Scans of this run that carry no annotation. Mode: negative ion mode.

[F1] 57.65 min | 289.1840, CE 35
data = {226.2884: 2, 227.0774: 2, 271.2720: 100, 273.2272: 3}

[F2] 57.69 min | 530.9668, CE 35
data = {154.1470: 19, 175.1276: 18, 200.9669: 8, 219.1106: 6, 239.1567: 10, 251.2255: 10, 268.8760: 19, 281.1638: 58, 329.2180: 10, 330.9907: 66, 358.9836: 7, 363.3494: 11, 384.3154: 8, 401.3629: 24, 415.2189: 9, 427.1036: 6, 432.8888: 12, 434.2168: 39, 435.0535: 15, 437.9044: 18, 451.1656: 22, 454.8016: 10, 462.3998: 100, 463.2699: 12, 466.9801: 20, 470.3083: 8, 484.1559: 61, 485.1934: 100, 486.9204: 55, 488.2995: 6, 491.1487: 12, 494.1785: 29, 501.2612: 12, 512.6994: 72, 513.5754: 78, 515.5034: 9}

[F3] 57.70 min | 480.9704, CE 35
data = {214.7510: 7, 245.2135: 8, 246.8961: 23, 248.0059: 6, 281.2101: 100, 309.3773: 11, 331.0596: 35, 339.3250: 15, 349.3123: 6, 351.3525: 6, 357.0602: 9, 375.7916: 7, 377.8298: 15, 381.3421: 15, 383.3546: 15, 385.0690: 35, 396.9229: 12, 409.0536: 7, 413.7525: 15, 421.3631: 22, 427.4412: 19, 434.9619: 39, 436.4714: 7, 437.3792: 45, 445.1084: 35, 457.7764: 10, 461.0462: 86, 462.4391: 38, 463.1218: 4, 465.8808: 14}

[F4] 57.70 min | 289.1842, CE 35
data = {243.0042: 3, 245.1457: 3, 271.2826: 100}

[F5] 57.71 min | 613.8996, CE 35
data = {255.2631: 32, 357.4272: 35, 389.2272: 13, 447.2256: 17, 468.2792: 35, 484.5286: 26, 491.4472: 26, 513.2052: 67, 514.4608: 39, 518.0272: 27, 521.8132: 22, 536.5440: 17, 539.4953: 18, 547.5768: 38, 567.9228: 100, 569.3495: 18, 577.4459: 11, 578.2629: 44, 579.1584: 39, 593.2355: 15, 595.1133: 54}

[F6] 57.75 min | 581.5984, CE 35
data = {169.1613: 48, 241.0925: 30, 281.1064: 19, 350.1099: 23, 381.1422: 21, 395.2059: 100, 399.4849: 23, 408.3948: 18, 420.9040: 88, 462.6705: 25, 486.3326: 65, 489.4263: 28, 493.8743: 32, 496.9785: 18, 513.2331: 30, 517.0316: 23, 518.2327: 13, 534.9177: 37, 535.7750: 92, 536.5220: 19, 537.4799: 36, 545.5526: 45, 558.8968: 13, 562.3071: 25, 563.1622: 66, 571.6862: 33}

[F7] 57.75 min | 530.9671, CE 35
data = {169.0083: 10, 219.1128: 12, 242.1012: 14, 243.1705: 37, 269.0381: 9, 281.0735: 21, 284.1757: 11, 289.3455: 8, 299.3338: 7, 313.2216: 9, 331.1321: 27, 369.3810: 6, 374.3553: 8, 377.4522: 9, 380.9598: 29, 426.2259: 9, 429.1562: 6, 434.1689: 6, 439.1584: 34, 455.4084: 6, 462.5508: 16, 470.9657: 23, 472.7373: 11, 484.2796: 19, 485.2616: 34, 487.0692: 26, 488.2053: 9, 494.4178: 27, 497.3787: 14, 511.1657: 21, 512.6041: 100, 513.5561: 34, 514.2141: 19, 516.5689: 32}

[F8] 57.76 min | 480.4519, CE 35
data = {219.0143: 16, 281.0519: 85, 306.1434: 8, 309.1750: 29, 313.1011: 11, 331.0992: 24, 333.9761: 5, 364.9257: 20, 374.1419: 20, 391.3902: 40, 393.0407: 6, 405.7651: 8, 409.2054: 13, 412.1253: 7, 420.2510: 16, 434.1670: 100, 436.3541: 22, 440.9889: 10, 442.2583: 20, 444.2051: 50, 444.9928: 39, 449.6576: 18, 458.0088: 18, 462.0758: 75, 465.0382: 10, 470.8256: 16}

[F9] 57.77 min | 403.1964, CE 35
data = {159.2030: 5, 173.0918: 12, 175.1607: 10, 176.8474: 11, 181.0267: 3, 187.2115: 16, 204.1333: 6, 205.0128: 7, 233.0222: 25, 246.2581: 12, 247.2589: 11, 255.1742: 37, 304.2077: 16, 307.9449: 9, 311.2428: 15, 313.1956: 10, 316.0923: 7, 316.9050: 15, 329.1152: 12, 329.9762: 6, 333.2665: 5, 335.0289: 8, 337.1031: 21, 339.4080: 39, 342.2408: 5, 353.1705: 4, 357.0163: 100, 357.8714: 4, 359.0865: 57, 361.3045: 4, 365.1748: 12, 367.2151: 11, 369.4128: 12, 373.1040: 12, 385.2208: 68, 387.2774: 6}

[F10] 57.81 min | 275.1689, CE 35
data = {255.2090: 3, 257.2098: 100}

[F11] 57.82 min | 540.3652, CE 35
data = {339.3462: 5, 353.3859: 100, 481.7263: 2, 494.2245: 5, 521.9883: 4}

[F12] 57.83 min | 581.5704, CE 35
data = {214.1845: 29, 221.9292: 10, 280.0408: 14, 281.1573: 20, 337.0960: 23, 381.0244: 53, 394.8315: 19, 431.3657: 47, 434.3942: 9, 454.7281: 18, 485.1039: 69, 501.6581: 22, 513.3964: 40, 514.3480: 28, 516.9754: 22, 520.8281: 9, 523.0020: 36, 535.3621: 100, 536.0345: 53, 537.0953: 40, 540.8813: 54, 543.5223: 11, 545.7224: 17, 549.4861: 20, 558.3872: 12, 563.3372: 62}

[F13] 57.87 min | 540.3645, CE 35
data = {339.2758: 10, 353.3727: 100, 494.1625: 4, 521.9990: 3, 531.1652: 2}

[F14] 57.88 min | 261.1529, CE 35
data = {216.9907: 3, 243.1476: 100}

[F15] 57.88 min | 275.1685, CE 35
data = {230.9543: 2, 257.2423: 100, 259.1741: 3}

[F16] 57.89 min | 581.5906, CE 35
data = {237.1894: 15, 255.0659: 15, 281.2355: 25, 319.0927: 28, 331.1206: 35, 373.1870: 34, 380.9415: 32, 395.2988: 18, 427.4366: 37, 485.0524: 28, 494.2339: 17, 496.8257: 41, 501.5179: 77, 502.3160: 29, 505.4734: 33, 512.8619: 26, 515.3712: 30, 523.4213: 29, 524.3443: 64, 534.2308: 29, 534.8731: 75, 535.4959: 30, 536.9099: 100, 537.8150: 92, 542.2750: 69, 545.3521: 61, 546.4723: 42, 549.2952: 71, 560.8967: 72, 563.3030: 13, 563.9656: 58}

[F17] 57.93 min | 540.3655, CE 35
data = {339.2712: 20, 353.4305: 100, 367.3612: 2, 522.0763: 3}

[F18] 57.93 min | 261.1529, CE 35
data = {217.0418: 3, 243.1542: 100, 245.1430: 3}

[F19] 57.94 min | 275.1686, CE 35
data = {231.0668: 3, 255.0562: 3, 257.2550: 100}

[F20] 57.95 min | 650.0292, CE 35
data = {239.1165: 16, 315.2460: 22, 389.3079: 21, 420.6564: 12, 427.1472: 11, 428.4040: 53, 447.3104: 34, 511.7474: 14, 526.1045: 100, 529.0437: 14, 555.4077: 27, 587.2219: 42, 592.5265: 20, 603.5494: 79, 611.1006: 14, 628.4103: 36, 631.7342: 62, 640.7857: 31}

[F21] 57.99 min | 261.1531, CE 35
data = {243.1522: 100, 245.1393: 3}

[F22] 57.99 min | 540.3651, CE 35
data = {339.3118: 46, 340.3693: 24, 353.2827: 100, 354.2861: 45, 358.1869: 3, 367.3450: 9, 425.2870: 4, 494.7458: 2, 495.3466: 16, 497.2255: 2, 513.4593: 2, 522.6509: 3, 523.3169: 3}

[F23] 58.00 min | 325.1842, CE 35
data = {170.0966: 4, 182.9936: 100, 183.9275: 40, 185.0684: 10, 198.1662: 19, 199.0607: 18, 240.1949: 2, 253.1017: 4, 282.0243: 11, 283.0598: 4, 296.1659: 3, 306.2107: 4, 308.2603: 15, 309.1742: 9}

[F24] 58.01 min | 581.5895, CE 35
data = {223.9167: 16, 278.0423: 12, 281.0710: 44, 311.0867: 17, 316.7944: 43, 357.4186: 10, 367.0990: 23, 381.1537: 85, 394.2665: 14, 410.8206: 33, 437.4927: 11, 447.2161: 19, 449.5219: 13, 467.2637: 45, 475.1869: 14, 485.1400: 34, 491.2075: 15, 496.9280: 16, 514.2249: 12, 515.4710: 24, 519.0738: 15, 520.2070: 21, 521.2607: 35, 522.3699: 22, 535.8566: 31, 537.2820: 77, 538.8087: 15, 545.4072: 8, 552.6429: 24, 561.3770: 12, 562.4752: 74, 563.2917: 100, 564.8162: 10}

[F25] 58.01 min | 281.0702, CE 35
data = {209.0735: 3, 216.9811: 3, 234.9443: 9, 237.0522: 47, 238.9332: 6, 240.9049: 3, 245.1542: 3, 252.7188: 3, 263.0353: 58, 265.0572: 100}

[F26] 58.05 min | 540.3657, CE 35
data = {161.0154: 3, 339.3256: 57, 340.3967: 26, 353.3351: 100, 354.4199: 53, 367.2860: 14, 416.9664: 4, 472.5505: 8, 481.2101: 3, 495.2614: 25, 522.9711: 7, 523.9459: 2}

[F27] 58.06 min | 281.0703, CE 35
data = {209.1379: 4, 235.0237: 7, 237.0083: 46, 263.1501: 72, 265.0889: 100, 266.1264: 3}

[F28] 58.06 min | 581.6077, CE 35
data = {169.0080: 19, 203.9447: 29, 207.2120: 12, 268.9170: 20, 281.0272: 15, 301.2455: 13, 331.1365: 14, 381.2039: 68, 382.3840: 10, 449.1687: 23, 454.2326: 25, 461.9296: 15, 466.2002: 38, 483.0093: 10, 490.3710: 17, 507.9734: 52, 513.4844: 11, 523.3465: 14, 524.2717: 31, 535.4838: 25, 537.6675: 58, 545.4262: 30, 553.1021: 14, 554.6470: 15, 562.0566: 22, 563.2468: 100, 563.9338: 29, 565.2886: 25}

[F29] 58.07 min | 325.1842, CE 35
data = {170.1085: 2, 183.0153: 100, 184.0582: 34, 185.0964: 24, 197.0979: 8, 198.1122: 17, 199.1803: 19, 224.2113: 2, 225.9995: 2, 255.0921: 8, 262.2432: 9, 268.2946: 5, 281.3006: 2, 282.1356: 7, 282.9921: 5, 306.0721: 3, 309.2957: 4, 310.2794: 3}

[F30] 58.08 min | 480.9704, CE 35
data = {169.0949: 8, 219.0939: 20, 245.1828: 18, 281.0122: 80, 287.0146: 10, 293.3425: 19, 319.0809: 20, 325.1417: 6, 331.0582: 85, 332.2281: 14, 333.2315: 23, 359.1097: 24, 365.2576: 9, 367.3011: 10, 382.1914: 8, 387.0989: 28, 389.2759: 9, 391.0824: 22, 394.9725: 5, 397.0753: 7, 398.2049: 16, 403.3936: 10, 412.3116: 6, 413.1358: 62, 418.3153: 14, 422.2350: 42, 427.2971: 15, 435.1175: 100, 436.4840: 11, 437.4433: 25, 443.3441: 11, 444.4276: 15, 450.3443: 10, 462.4928: 71, 463.5250: 73, 464.9382: 7}

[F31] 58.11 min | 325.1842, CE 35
data = {170.0292: 3, 171.0431: 3, 183.0067: 100, 183.9212: 49, 185.1232: 20, 197.1016: 3, 198.0655: 11, 199.0741: 14, 225.1282: 3, 239.1446: 2, 241.0617: 4, 254.0649: 2, 261.2829: 6, 262.2292: 6, 268.7891: 2, 281.7240: 2, 283.1909: 9, 297.1326: 5, 299.1827: 2, 308.1000: 15}

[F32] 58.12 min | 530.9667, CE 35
data = {181.0491: 22, 199.1304: 12, 219.2518: 19, 228.8494: 27, 274.0499: 15, 277.0985: 11, 281.0479: 83, 312.3583: 12, 313.3137: 25, 323.0640: 11, 331.0789: 80, 347.3254: 15, 365.2779: 37, 381.2427: 21, 394.0754: 56, 403.0552: 14, 407.0984: 11, 415.0261: 11, 432.5176: 22, 435.1699: 16, 447.2919: 18, 462.9219: 66, 470.2502: 30, 471.2790: 24, 484.3745: 29, 485.4771: 28, 487.0959: 68, 493.9290: 11, 495.0784: 100, 497.5128: 14, 500.9453: 16, 502.5333: 16, 508.2633: 31, 512.5916: 35, 513.6158: 33, 521.5085: 25}

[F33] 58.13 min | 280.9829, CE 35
data = {211.7733: 4, 213.0323: 5, 223.2221: 3, 235.1591: 5, 236.9817: 43, 239.0841: 6, 245.2924: 2, 253.0089: 5, 260.9921: 5, 263.0844: 66, 263.9361: 2, 265.0792: 100}

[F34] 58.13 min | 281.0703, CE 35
data = {209.2261: 6, 222.9555: 3, 233.8968: 3, 234.9237: 5, 237.0745: 35, 237.8654: 2, 260.9687: 2, 263.0745: 70, 263.9863: 7, 265.0666: 100, 265.9728: 3}

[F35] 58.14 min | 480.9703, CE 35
data = {169.1155: 52, 219.0591: 45, 245.0657: 12, 281.0243: 41, 295.0554: 13, 319.2929: 8, 327.1717: 12, 330.9854: 33, 347.1264: 10, 365.3892: 8, 397.3672: 36, 406.8293: 19, 408.8497: 10, 413.3384: 30, 419.4449: 35, 423.2141: 44, 423.8651: 21, 434.1609: 36, 435.2598: 83, 436.3964: 11, 445.0528: 76, 447.4549: 26, 448.9909: 7, 453.8114: 10, 463.1531: 100}

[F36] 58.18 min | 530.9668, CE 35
data = {167.1385: 15, 169.1022: 25, 230.8902: 33, 281.0292: 21, 282.2147: 11, 316.0887: 11, 322.8555: 12, 331.0546: 66, 341.0942: 13, 346.9104: 22, 381.0709: 76, 427.4054: 11, 429.6996: 29, 434.4948: 22, 435.3733: 16, 436.3171: 24, 437.9127: 19, 439.4330: 86, 440.3398: 27, 441.1254: 25, 447.0046: 17, 458.1612: 39, 468.2208: 30, 471.2480: 30, 482.6645: 10, 484.3727: 22, 485.5059: 86, 492.0991: 13, 493.0137: 11, 496.0716: 16, 501.3688: 27, 511.0535: 100, 512.3859: 52, 513.0267: 18, 521.8693: 36, 523.4880: 10}

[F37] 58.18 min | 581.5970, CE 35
data = {219.0345: 17, 230.9742: 7, 281.0037: 40, 304.2318: 36, 359.2699: 17, 363.3192: 13, 380.8422: 22, 393.1891: 6, 425.0630: 26, 431.0775: 7, 451.9867: 18, 476.8638: 8, 482.3168: 7, 485.3816: 28, 491.7759: 10, 493.0220: 10, 495.1506: 10, 497.0064: 13, 501.2119: 23, 512.9406: 10, 514.0222: 5, 521.7815: 58, 523.2012: 22, 535.2259: 100, 540.9498: 16, 543.1680: 14, 561.1131: 40, 562.9633: 23, 566.0008: 9}

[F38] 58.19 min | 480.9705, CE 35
data = {168.9206: 16, 219.2211: 10, 226.9766: 6, 245.1744: 48, 259.0802: 9, 269.0098: 8, 280.8713: 100, 311.9673: 15, 322.8033: 9, 329.1378: 6, 331.0228: 31, 333.3085: 12, 336.0887: 15, 351.2209: 10, 363.3462: 21, 363.9799: 12, 393.2491: 9, 407.0946: 6, 416.3847: 8, 419.1194: 25, 434.1096: 13, 434.9610: 33, 435.9992: 4, 436.9951: 68, 439.8694: 11, 443.9959: 6, 445.0719: 16, 454.0818: 11, 462.3955: 69}

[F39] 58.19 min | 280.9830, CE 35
data = {168.9158: 2, 213.1411: 2, 219.2091: 2, 221.1386: 4, 234.8630: 3, 236.9696: 51, 239.1429: 5, 253.0968: 2, 261.0609: 4, 263.1257: 58, 265.0862: 100}

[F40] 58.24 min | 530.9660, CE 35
data = {270.9394: 15, 281.0280: 79, 328.9537: 18, 330.9963: 14, 353.4232: 16, 354.3039: 40, 357.4059: 27, 381.1793: 100, 384.2966: 41, 392.2209: 26, 434.3971: 27, 438.2211: 31, 441.1119: 27, 459.0323: 54, 465.6741: 40, 468.1692: 16, 471.7853: 30, 473.0676: 56, 484.7706: 33, 486.2638: 55, 494.5756: 20, 511.0191: 60, 512.3707: 63, 513.2004: 94, 521.9516: 51, 522.5789: 32}

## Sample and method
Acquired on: LTQ-FT (Thermo Fisher Scientific)
Run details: blank or medium control
Dataset: LC-MS analysis of parsley
